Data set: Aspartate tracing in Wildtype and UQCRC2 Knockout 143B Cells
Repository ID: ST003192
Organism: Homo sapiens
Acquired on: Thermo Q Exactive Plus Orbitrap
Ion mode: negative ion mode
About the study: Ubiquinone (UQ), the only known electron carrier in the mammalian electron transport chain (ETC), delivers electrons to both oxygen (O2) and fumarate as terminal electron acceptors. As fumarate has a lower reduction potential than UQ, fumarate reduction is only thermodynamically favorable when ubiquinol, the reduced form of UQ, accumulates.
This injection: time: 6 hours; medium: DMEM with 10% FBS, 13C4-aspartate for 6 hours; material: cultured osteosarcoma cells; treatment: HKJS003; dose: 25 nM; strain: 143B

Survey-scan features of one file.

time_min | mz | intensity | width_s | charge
0.50 | 93.036 | 3.8e4 | 9 | -
0.50 | 125.034 | 2.7e4 | 13 | -
0.50 | 283.279 | 3.1e4 | 74 | -
0.52 | 117.018 | 1.8e5 | 9 | -
0.52 | 85.998 | 5.6e4 | 50 | -
0.52 | 208.097 | 2.8e4 | 38 | -
0.55 | 187.106 | 2.8e4 | 36 | -
0.55 | 157.186 | 2.4e4 | 28 | -
0.57 | 98.023 | 2.0e5 | 12 | -
0.57 | 93.030 | 3.6e4 | 6 | -
0.57 | 150.055 | 3.3e4 | 18 | -
0.57 | 179.055 | 3.0e4 | 12 | -
0.57 | 112.998 | 2.5e4 | 29 | -
0.57 | 166.086 | 2.5e4 | 15 | -
0.57 | 154.094 | 2.4e4 | 18 | -
0.62 | 108.020 | 4.8e4 | 13 | -
0.62 | 157.058 | 2.4e4 | 50 | -
0.67 | 125.899 | 3.7e4 | 10 | -
0.67 | 215.164 | 2.9e4 | 10 | -
0.67 | 130.991 | 2.3e4 | 32 | -
0.69 | 123.007 | 2.6e4 | 13 | -
0.72 | 90.008 | 2.2e5 | 18 | -
0.72 | 157.111 | 2.4e4 | 7 | -
0.74 | 114.935 | 5.1e4 | 16 | -
0.74 | 120.044 | 3.1e4 | 32 | -
0.74 | 207.138 | 2.9e4 | 12 | -
0.76 | 91.021 | 2.6e5 | 18 | -
0.76 | 157.131 | 3.9e4 | 10 | -
0.76 | 140.034 | 2.6e4 | 32 | -
0.79 | 83.024 | 1.8e5 | 7 | -
0.79 | 132.055 | 1.2e5 | 6 | -
0.79 | 124.050 | 4.1e4 | 7 | -
0.79 | 82.040 | 3.6e4 | 18 | -
0.79 | 172.097 | 2.6e4 | 20 | -
0.81 | 121.039 | 2.2e5 | 18 | -
0.81 | 107.035 | 1.8e5 | 9 | -
0.81 | 91.029 | 7.1e4 | 7 | -
0.81 | 92.024 | 5.4e4 | 9 | -
0.81 | 120.055 | 4.4e4 | 19 | -
0.81 | 93.000 | 2.4e4 | 15 | -
0.81 | 197.081 | 2.3e4 | 9 | -
0.84 | 211.169 | 3.7e4 | 54 | -
0.84 | 283.280 | 3.2e4 | 48 | -
0.84 | 193.086 | 3.0e4 | 18 | -
0.86 | 108.020 | 4.8e4 | 9 | -
0.89 | 129.054 | 2.6e5 | 6 | -
0.89 | 187.106 | 3.3e4 | 15 | -
0.89 | 148.050 | 2.6e4 | 6 | -
0.89 | 167.835 | 2.5e4 | 7 | -
0.89 | 97.064 | 2.4e4 | 10 | -
0.89 | 81.044 | 2.4e4 | 9 | -
0.89 | 209.117 | 2.3e4 | 7 | -
0.91 | 125.899 | 4.5e4 | 15 | -
0.91 | 144.073 | 3.8e4 | 29 | -
0.91 | 116.933 | 3.5e4 | 63 | -
0.91 | 179.055 | 3.0e4 | 15 | -
0.91 | 152.107 | 2.4e4 | 16 | -
0.93 | 157.128 | 9.0e4 | 20 | -
0.96 | 157.129 | 7.7e4 | 15 | -
0.96 | 146.045 | 2.9e4 | 23 | -
0.96 | 180.102 | 2.7e4 | 19 | -
0.96 | 207.138 | 2.6e4 | 10 | -
0.98 | 121.039 | 2.1e5 | 20 | -
0.98 | 157.115 | 8.1e4 | 10 | -
0.98 | 114.935 | 7.3e4 | 15 | -
0.98 | 191.107 | 2.4e4 | 31 | -
0.98 | 138.055 | 2.4e4 | 13 | -
1.01 | 139.111 | 2.8e4 | 6 | -
1.01 | 109.941 | 2.7e4 | 66 | -
1.01 | 283.251 | 2.5e4 | 19 | -
1.01 | 169.133 | 2.4e4 | 15 | -
1.03 | 108.020 | 4.3e4 | 6 | -
1.03 | 165.091 | 2.7e4 | 15 | -
1.06 | 157.115 | 7.6e4 | 7 | -
1.06 | 125.898 | 4.0e4 | 6 | -
1.06 | 172.957 | 3.6e4 | 48 | -
1.08 | 157.129 | 7.8e4 | 9 | -
1.08 | 198.953 | 3.4e4 | 55 | -
1.08 | 195.138 | 3.2e4 | 47 | -
1.08 | 201.076 | 3.0e4 | 10 | -
1.08 | 123.007 | 2.5e4 | 26 | -
1.08 | 130.991 | 2.4e4 | 9 | -
1.13 | 73.028 | 1.7e5 | 427 | -
1.13 | 91.029 | 4.2e4 | 22 | -
1.13 | 90.932 | 3.6e4 | 41 | -
1.13 | 167.835 | 3.5e4 | 19 | -
1.13 | 81.044 | 3.4e4 | 16 | -
1.13 | 142.094 | 3.3e4 | 34 | -
1.13 | 215.164 | 2.7e4 | 10 | -
1.15 | 80.964 | 1.8e5 | 115 | -
1.15 | 107.049 | 1.4e5 | 121 | -
1.15 | 170.089 | 3.1e4 | 25 | -
1.15 | 150.055 | 2.9e4 | 25 | -
1.15 | 97.064 | 2.7e4 | 28 | -
1.15 | 197.081 | 2.5e4 | 22 | -
1.15 | 91.039 | 2.5e4 | 23 | -
1.18 | 114.935 | 8.1e4 | 12 | -
1.20 | 156.138 | 2.9e4 | 28 | -
1.23 | 153.054 | 3.3e4 | 55 | -
1.23 | 169.833 | 3.3e4 | 32 | -
1.23 | 102.063 | 3.1e4 | 13 | -
1.23 | 157.132 | 3.0e4 | 9 | -
1.23 | 120.044 | 2.7e4 | 7 | -
1.23 | 127.896 | 2.6e4 | 26 | -
1.25 | 90.008 | 2.3e5 | 31 | -
1.25 | 157.115 | 7.8e4 | 9 | -
1.25 | 125.899 | 5.5e4 | 13 | -
1.25 | 134.864 | 2.9e4 | 20 | -
1.25 | 124.050 | 2.6e4 | 12 | -
1.25 | 166.086 | 2.4e4 | 7 | -
1.28 | 107.035 | 1.4e5 | 7 | -
1.28 | 206.046 | 6.9e4 | 60 | -
1.28 | 179.055 | 4.0e4 | 19 | -
1.28 | 156.110 | 3.3e4 | 22 | -
1.28 | 201.149 | 3.1e4 | 42 | -
1.28 | 113.096 | 3.0e4 | 15 | -
1.28 | 355.097 | 2.7e4 | 39 | -
1.28 | 177.091 | 2.6e4 | 34 | -
1.28 | 188.100 | 2.4e4 | 6 | -
1.30 | 87.044 | 2.5e5 | 92 | -
1.30 | 108.020 | 4.4e4 | 6 | -
1.30 | 178.902 | 2.9e4 | 42 | -
1.30 | 198.113 | 2.4e4 | 12 | -
1.32 | 96.976 | 3.3e4 | 74 | -
1.32 | 99.080 | 2.8e4 | 29 | -
1.35 | 170.996 | 1.2e5 | 74 | -
1.35 | 157.116 | 7.2e4 | 10 | -
1.35 | 114.935 | 7.2e4 | 51 | -
1.35 | 214.188 | 2.6e4 | 36 | -
1.35 | 152.034 | 2.6e4 | 23 | -
1.37 | 90.008 | 2.1e5 | 52 | -
1.37 | 74.023 | 1.7e5 | 114 | -
1.37 | 139.111 | 2.4e4 | 19 | -
1.40 | 819.518 | 1.1e5 | 7 | 1
1.40 | 867.515 | 7.7e4 | 7 | -
1.40 | 841.502 | 4.8e4 | 6 | -
1.40 | 911.564 | 4.7e4 | 6 | -
1.40 | 405.768 | 2.6e4 | 6 | -
1.40 | 197.081 | 2.4e4 | 9 | -
1.40 | 465.303 | 8.8e4 | 6 | 1
1.40 | 416.760 | 4.9e4 | 6 | 2
1.40 | 698.556 | 3.1e4 | 12 | -
1.40 | 418.775 | 2.4e4 | 9 | -
1.42 | 836.543 | 1.9e5 | 7 | 1
1.42 | 788.546 | 1.6e5 | 10 | 1
1.42 | 857.518 | 1.5e5 | 9 | 1
1.42 | 835.534 | 1.4e5 | 9 | -
1.42 | 760.513 | 1.4e5 | 7 | 1
1.42 | 861.549 | 1.3e5 | 9 | 1
1.42 | 865.503 | 1.3e5 | 9 | 1
1.42 | 834.529 | 1.1e5 | 10 | -
1.42 | 393.768 | 1.1e5 | 7 | -
1.42 | 786.530 | 1.1e5 | 9 | 1
1.42 | 661.438 | 9.0e4 | 6 | 1
1.42 | 838.559 | 8.5e4 | 10 | 1
1.42 | 353.215 | 7.6e4 | 11 | 1
1.42 | 773.534 | 6.8e4 | 7 | -
1.42 | 810.530 | 6.5e4 | 10 | -
1.42 | 833.518 | 6.4e4 | 7 | -
1.42 | 812.545 | 4.2e4 | 9 | -
1.42 | 909.549 | 3.9e4 | 6 | -
1.42 | 721.503 | 3.9e4 | 7 | -
1.42 | 808.511 | 3.4e4 | 7 | -
1.42 | 95.024 | 3.2e4 | 7 | -
1.42 | 418.270 | 2.4e4 | 6 | -
1.43 | 365.342 | 6.2e4 | 9 | 1
1.43 | 379.752 | 6.1e4 | 7 | 2
1.43 | 421.226 | 5.6e4 | 22 | 1
1.45 | 764.523 | 2.6e5 | 13 | 1
1.45 | 746.513 | 1.5e5 | 13 | -
1.45 | 738.509 | 1.1e5 | 13 | 1
1.45 | 132.055 | 1.0e5 | 13 | -
1.45 | 774.543 | 8.3e4 | 13 | 1
1.45 | 125.899 | 5.8e4 | 7 | -
1.45 | 890.554 | 5.7e4 | 10 | -
1.45 | 720.496 | 4.5e4 | 6 | -
1.45 | 772.527 | 3.8e4 | 6 | -
1.45 | 157.187 | 2.3e4 | 7 | -
1.45 | 534.488 | 8.9e4 | 9 | 1
1.45 | 599.500 | 5.5e4 | 10 | 1
1.45 | 417.768 | 4.7e4 | 9 | -
1.45 | 489.276 | 4.6e4 | 10 | 1
1.45 | 394.269 | 4.0e4 | 9 | -
1.45 | 508.472 | 3.7e4 | 7 | 1
1.45 | 562.520 | 3.6e4 | 10 | 1
1.45 | 404.760 | 3.0e4 | 10 | -
1.45 | 547.282 | 2.9e4 | 10 | 1
1.47 | 866.555 | 2.3e5 | 13 | 1
1.47 | 722.513 | 2.1e5 | 16 | 1
1.47 | 767.541 | 2.1e5 | 19 | -
1.47 | 790.538 | 1.1e5 | 16 | -
1.47 | 840.538 | 1.0e5 | 12 | 1
1.47 | 816.539 | 8.4e4 | 14 | -
1.47 | 776.559 | 8.1e4 | 19 | -
1.47 | 392.760 | 7.3e4 | 10 | 2
1.47 | 893.574 | 7.2e4 | 12 | -
1.47 | 303.232 | 4.6e4 | 16 | 1
1.47 | 388.252 | 3.7e4 | 19 | -
1.47 | 177.091 | 3.3e4 | 10 | -
1.47 | 149.060 | 2.9e4 | 6 | -
